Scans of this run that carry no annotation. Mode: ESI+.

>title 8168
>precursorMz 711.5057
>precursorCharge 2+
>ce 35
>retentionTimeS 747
124.081,71
131.071,67
131.957,59
133.086,999
173.455,624
173.465,547
175.096,90
177.112,389
197.253,65
199.126,116
221.138,243
275.972,77
283.174,84
313.310,174
353.217,95
357.336,112
388.487,74
397.570,84
454.816,76
490.136,81
509.576,89
539.803,96
682.529,84
703.490,93
711.504,123
858.615,96
916.564,150
1082.078,96
1172.680,92
1292.708,85
//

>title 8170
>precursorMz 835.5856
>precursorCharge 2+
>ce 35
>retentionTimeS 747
137.372,135
147.334,147
147.343,189
147.353,477
147.364,420
147.373,242
147.383,223
147.392,161
161.117,138
172.044,149
173.462,999
177.112,723
183.297,128
206.120,135
221.138,258
229.216,172
262.308,156
271.380,167
309.017,163
309.191,193
334.152,155
337.865,173
375.851,152
385.367,186
417.550,156
895.297,174
1257.885,202
//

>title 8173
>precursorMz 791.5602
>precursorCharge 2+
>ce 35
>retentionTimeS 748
133.086,944
138.794,64
138.855,62
144.306,67
145.862,62
148.278,65
173.459,999
175.096,135
177.112,507
181.252,69
199.125,135
221.138,248
225.392,84
243.152,107
309.191,117
341.342,219
355.770,77
385.366,120
525.925,75
529.323,80
592.547,83
623.498,79
783.550,91
791.561,244
885.159,82
1345.961,125
//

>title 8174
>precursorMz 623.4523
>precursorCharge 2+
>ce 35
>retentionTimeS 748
117.091,160
117.277,58
118.282,63
126.433,67
127.129,65
128.967,89
133.086,999
133.760,68
138.620,62
155.859,71
155.869,79
173.455,509
173.465,507
177.112,443
199.125,290
221.138,302
265.164,121
283.176,104
313.309,122
353.216,132
387.740,93
556.446,91
1008.737,159
1009.743,116
1096.791,109
//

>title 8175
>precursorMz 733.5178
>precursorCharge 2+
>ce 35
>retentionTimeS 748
131.022,41
131.070,64
133.086,781
134.089,75
144.484,46
147.196,48
164.903,55
173.460,999
175.096,65
177.112,428
194.026,52
221.138,294
221.640,76
226.097,60
229.651,69
262.114,62
265.164,60
309.191,101
313.310,140
357.337,85
369.582,59
417.024,62
427.989,60
527.468,66
661.288,62
733.526,77
1008.745,71
1052.776,70
1140.815,73
1185.845,77
1229.870,80
//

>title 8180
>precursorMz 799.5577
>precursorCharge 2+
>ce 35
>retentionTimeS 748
133.086,628
144.939,37
173.461,999
175.096,54
177.112,288
178.116,42
196.038,49
197.227,45
199.126,50
221.138,168
296.597,48
313.310,93
353.217,58
357.337,117
406.444,50
517.533,51
524.472,63
525.480,81
791.543,110
799.553,172
818.988,53
1048.652,72
1092.673,77
1096.516,57
1096.799,76
1467.303,51
1494.372,50
//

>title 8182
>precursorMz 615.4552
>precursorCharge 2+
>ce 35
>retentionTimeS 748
117.091,110
133.086,999
134.089,120
160.785,48
173.457,527
173.466,170
175.096,56
177.112,492
178.115,55
199.125,153
221.139,196
249.648,49
266.788,48
283.175,83
309.191,78
314.064,49
341.341,60
385.369,88
386.372,70
417.121,47
432.273,49
433.512,46
472.790,75
607.446,87
696.436,61
767.320,46
778.877,59
785.491,70
856.518,53
873.543,62
889.204,55
917.571,54
950.111,51
950.730,67
993.756,92
1037.778,61
//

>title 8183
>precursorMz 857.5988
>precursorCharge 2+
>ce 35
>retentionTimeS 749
146.007,99
147.286,95
147.334,135
147.342,185
147.352,378
147.363,357
147.373,193
147.382,90
161.720,117
173.167,107
173.459,999
173.532,106
175.688,101
177.112,502
178.116,115
182.168,117
197.453,114
201.250,120
220.013,156
221.138,386
233.478,141
242.690,143
309.191,189
341.343,203
349.768,157
397.243,149
441.134,172
462.834,143
602.520,364
//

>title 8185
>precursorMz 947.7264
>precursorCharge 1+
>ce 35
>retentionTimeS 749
575.503,16
577.519,19
597.485,23
599.501,21
601.519,15
623.501,24
879.740,999
//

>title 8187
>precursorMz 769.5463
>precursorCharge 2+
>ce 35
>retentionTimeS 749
131.070,79
133.086,999
134.089,61
161.117,82
173.461,364
175.096,58
177.112,489
199.125,140
207.638,70
221.138,307
229.651,65
243.151,68
251.664,113
265.164,95
283.176,74
327.201,65
341.342,219
353.218,98
385.368,103
397.245,66
761.034,81
761.534,97
769.547,181
916.561,61
960.593,73
1004.620,69
1048.644,81
1080.796,82
1092.671,85
1124.815,64
1168.849,96
1169.861,72
1212.870,87
1213.876,66
1257.902,87
1301.932,61
//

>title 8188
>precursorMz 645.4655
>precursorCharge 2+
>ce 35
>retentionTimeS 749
117.091,127
124.080,69
131.070,67
132.470,48
133.086,999
133.475,43
156.773,51
173.461,798
177.112,560
210.073,65
221.138,347
229.652,79
256.027,76
274.286,57
303.771,69
313.310,176
357.336,93
376.113,66
397.243,95
481.279,65
504.848,74
539.170,70
542.684,69
593.068,63
593.326,72
811.484,71
914.469,73
1096.788,98
1115.631,78
//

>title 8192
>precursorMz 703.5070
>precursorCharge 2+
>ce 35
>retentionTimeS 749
130.647,58
133.086,999
134.089,81
138.598,58
147.012,61
150.852,58
161.116,80
169.060,66
171.820,59
173.458,899
173.467,131
175.095,64
177.112,445
190.206,56
199.126,93
205.115,76
221.139,193
283.176,78
309.191,126
320.400,73
341.341,119
384.124,75
437.012,77
686.513,106
694.997,106
695.494,125
1168.839,110
1397.815,90
//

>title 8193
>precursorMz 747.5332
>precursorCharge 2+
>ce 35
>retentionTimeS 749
127.709,56
132.839,49
133.086,819
134.089,63
140.746,48
141.300,53
173.453,142
173.462,999
175.097,68
177.112,351
180.669,55
183.475,57
199.125,175
213.257,63
221.138,176
280.616,69
298.091,61
309.191,82
341.341,114
384.295,67
385.367,83
525.168,73
960.598,95
//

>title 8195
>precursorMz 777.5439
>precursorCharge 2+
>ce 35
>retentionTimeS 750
133.086,999
147.336,133
147.344,111
147.354,300
147.365,205
147.375,129
147.384,94
167.748,88
173.462,544
177.112,446
183.670,83
194.770,75
220.275,95
221.138,153
221.640,104
251.626,80
251.665,155
261.133,82
266.254,79
302.555,89
313.310,126
353.219,91
554.696,87
762.303,89
960.585,101
1097.794,124
1480.450,96
1517.018,98
//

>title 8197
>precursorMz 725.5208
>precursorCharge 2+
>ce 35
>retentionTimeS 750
131.070,85
133.086,999
134.089,47
155.099,92
161.117,45
173.459,681
175.097,44
177.112,384
199.125,63
221.138,174
240.034,44
244.881,43
251.665,54
265.164,97
283.174,70
297.314,46
316.602,48
324.352,49
341.342,123
353.217,80
385.368,60
618.329,47
717.510,105
855.513,55
872.544,60
916.568,61
934.423,53
960.588,80
1048.642,54
1081.796,56
1169.854,64
1239.078,53
1256.910,62
1289.368,54
1301.935,57
1381.509,59
//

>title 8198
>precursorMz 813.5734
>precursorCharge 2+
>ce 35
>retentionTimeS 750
137.346,95
147.804,97
161.117,127
173.454,419
173.464,594
176.318,90
177.112,999
184.073,190
199.125,187
221.138,749
251.664,102
263.239,96
265.163,102
333.778,103
340.619,95
341.341,247
353.218,188
371.227,124
383.548,97
385.367,219
441.268,154
773.230,115
805.055,118
805.560,262
810.512,103
813.573,367
900.797,116
902.803,110
916.558,106
960.591,163
979.626,100
1048.644,140
1049.648,133
1136.699,163
1268.767,167
1388.971,160
//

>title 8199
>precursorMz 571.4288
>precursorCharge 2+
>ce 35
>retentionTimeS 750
111.117,52
117.091,146
131.070,84
133.086,999
134.089,129
173.456,327
173.465,230
177.112,494
178.115,61
193.919,48
199.125,107
203.348,52
221.138,304
272.307,60
283.175,53
283.575,49
316.517,49
339.998,50
341.341,69
353.218,82
371.228,139
372.232,121
397.243,59
428.261,98
428.764,77
436.777,71
554.435,173
562.912,62
652.413,59
654.272,56
679.411,98
696.434,96
740.465,58
784.489,80
861.185,60
1133.910,55
//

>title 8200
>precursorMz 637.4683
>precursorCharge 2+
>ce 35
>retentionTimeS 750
117.091,82
131.070,119
133.086,999
134.089,87
135.017,58
158.207,68
169.337,61
173.455,490
173.465,411
175.096,95
177.112,482
181.723,68
196.321,64
199.125,92
219.685,75
221.138,327
273.005,73
341.342,122
385.407,67
414.455,74
524.723,75
565.195,81
679.409,124
785.485,90
855.513,92
1037.766,94
1080.793,90
//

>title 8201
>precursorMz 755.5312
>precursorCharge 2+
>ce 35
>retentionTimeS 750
131.814,43
133.086,999
137.073,50
146.070,48
147.312,45
147.339,70
147.348,95
147.359,221
147.369,94
147.377,73
173.456,267
173.465,176
177.112,396
190.069,58
199.125,135
210.020,62
221.138,158
244.787,60
309.191,59
313.310,135
314.311,61
323.002,58
339.640,59
353.217,81
358.341,61
747.019,132
747.518,93
755.530,210
798.912,64
960.599,85
1004.624,75
1228.859,72
1308.147,73
//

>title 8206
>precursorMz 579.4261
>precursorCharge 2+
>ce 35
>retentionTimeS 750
117.091,74
133.086,999
147.337,85
147.346,118
147.356,220
147.367,98
147.376,81
155.099,71
156.610,57
173.458,410
177.112,520
199.125,150
221.138,157
221.640,62
243.151,88
283.175,152
295.005,67
301.830,62
313.310,152
357.337,123
403.937,79
418.941,64
450.275,175
452.080,66
454.960,70
498.017,68
571.414,68
627.199,64
679.410,77
696.435,108
697.440,80
718.718,67
828.515,105
877.657,75
898.565,85
964.714,124
//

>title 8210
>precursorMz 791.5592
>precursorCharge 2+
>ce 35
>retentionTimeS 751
133.086,999
134.089,74
152.331,66
173.460,803
175.097,82
177.112,502
199.125,117
221.138,217
262.044,67
265.165,141
283.174,93
309.190,100
341.341,204
353.216,84
367.392,69
385.368,185
393.787,75
397.243,122
493.389,111
519.405,101
610.153,75
689.733,71
726.648,77
774.566,136
783.553,98
916.568,121
960.596,80
1005.609,82
1092.670,94
1124.821,108
1137.697,94
1169.844,127
1257.895,89
1301.930,109
1345.949,117
1475.545,84
//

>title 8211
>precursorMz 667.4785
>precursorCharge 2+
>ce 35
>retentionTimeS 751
119.919,40
131.070,80
132.429,43
133.086,999
146.093,42
173.458,702
175.096,64
177.112,454
199.125,164
199.626,44
221.138,250
222.727,40
223.556,44
243.152,76
251.145,59
265.165,87
283.176,71
299.329,40
309.191,48
313.310,114
314.312,53
353.216,86
357.338,50
397.244,64
407.025,49
454.570,46
506.909,49
658.964,76
659.467,74
961.591,50
1008.739,67
1052.760,88
1070.552,56
1140.806,67
1184.846,69
1185.835,59
//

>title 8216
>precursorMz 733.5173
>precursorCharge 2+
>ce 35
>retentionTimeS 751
127.065,52
127.932,52
131.070,76
133.086,999
134.089,118
146.018,62
148.448,60
173.459,985
175.096,95
177.112,620
182.699,84
183.749,63
199.126,106
203.521,78
221.138,162
225.257,64
227.724,73
243.151,102
265.164,108
278.307,69
309.191,80
313.310,274
421.674,75
440.019,73
577.130,89
733.521,285
844.078,80
943.584,101
1146.614,99
1229.873,88
1276.340,102
//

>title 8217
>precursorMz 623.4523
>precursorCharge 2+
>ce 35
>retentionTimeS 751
117.091,145
133.086,999
134.089,54
155.099,70
173.455,127
173.465,160
175.097,63
177.112,511
199.125,137
221.138,242
221.640,65
243.151,42
264.269,44
265.165,78
283.175,53
309.191,65
313.310,103
341.777,40
353.217,76
357.336,109
615.441,84
740.471,43
767.461,43
784.490,71
785.492,48
828.518,55
832.635,42
872.541,64
916.567,55
920.684,41
921.692,45
964.712,44
965.722,61
1008.739,64
1052.771,48
1096.791,67
//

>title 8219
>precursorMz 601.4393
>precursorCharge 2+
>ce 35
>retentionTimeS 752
117.091,168
131.070,69
133.086,861
134.089,149
145.291,88
159.381,78
173.456,999
173.466,330
177.112,376
200.186,80
211.111,89
221.138,284
265.165,110
328.569,104
345.714,90
353.218,112
357.340,104
387.666,94
449.389,108
504.714,121
528.368,96
699.276,124
785.491,122
937.930,109
1009.735,119
//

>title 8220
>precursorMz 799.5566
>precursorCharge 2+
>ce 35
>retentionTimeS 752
133.086,999
134.089,89
147.338,105
147.348,64
147.357,218
147.367,71
147.377,86
147.386,65
161.117,68
173.454,131
173.463,340
177.112,572
221.138,313
229.651,68
257.504,68
265.164,108
283.175,76
309.191,71
313.310,182
353.220,83
357.336,110
358.342,77
397.243,80
402.216,75
503.309,70
519.026,69
799.554,134
801.524,72
861.970,73
1092.668,100
1181.725,91
1184.848,110
1229.866,83
1261.037,68
1272.897,118
1405.974,99
//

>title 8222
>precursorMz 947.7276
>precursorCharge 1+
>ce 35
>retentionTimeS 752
133.086,12
575.503,23
577.518,19
597.486,22
599.502,15
601.520,17
623.502,17
879.741,999
//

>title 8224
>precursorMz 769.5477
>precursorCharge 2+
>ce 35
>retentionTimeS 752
131.070,70
133.086,999
134.089,64
173.460,505
175.096,56
177.112,487
186.977,45
199.125,115
207.639,41
221.138,236
221.641,56
229.652,65
252.313,42
265.166,52
283.175,64
309.191,123
341.342,195
342.346,48
353.217,74
356.123,42
385.368,79
397.245,74
417.047,43
761.535,88
769.545,126
784.490,52
869.061,55
960.590,62
1048.644,78
1092.669,61
1125.830,80
1169.860,53
1180.725,70
1257.901,63
1301.936,70
1344.953,61
//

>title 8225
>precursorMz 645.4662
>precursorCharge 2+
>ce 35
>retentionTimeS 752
117.091,171
131.070,77
133.086,999
134.089,62
155.099,54
173.462,280
175.096,89
177.112,501
199.125,150
221.138,270
229.652,54
243.151,58
265.165,90
283.175,66
309.191,72
313.310,126
327.201,50
357.336,113
397.243,74
459.280,58
460.285,81
628.468,53
636.950,56
637.453,57
723.438,57
784.490,54
828.513,57
873.540,58
920.680,51
921.684,49
943.557,51
960.588,59
964.715,59
1008.740,73
1052.766,60
1096.790,83
//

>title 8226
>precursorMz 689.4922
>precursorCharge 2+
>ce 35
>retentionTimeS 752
131.070,67
133.086,999
134.089,68
173.458,664
175.096,110
177.112,509
199.125,183
207.639,70
221.138,276
229.652,117
233.963,53
243.151,93
251.666,50
265.164,65
283.175,49
309.191,94
313.310,140
353.217,124
357.336,101
397.245,73
441.270,62
672.497,94
680.977,80
681.481,116
872.543,99
873.543,65
917.566,57
943.567,62
960.594,101
1004.614,68
1008.742,78
1052.771,63
1053.765,59
1096.797,139
1140.826,65
1141.818,118
//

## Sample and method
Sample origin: Homo sapiens
Acquired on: Obitrap ID-X Tribrid
Material: tibial bone
Clinical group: deceased body donor
Decomposition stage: Skeletonised
Time: 872 days post-mortem
Method: reversed-phase C18, positive ESI, lipidomics
Data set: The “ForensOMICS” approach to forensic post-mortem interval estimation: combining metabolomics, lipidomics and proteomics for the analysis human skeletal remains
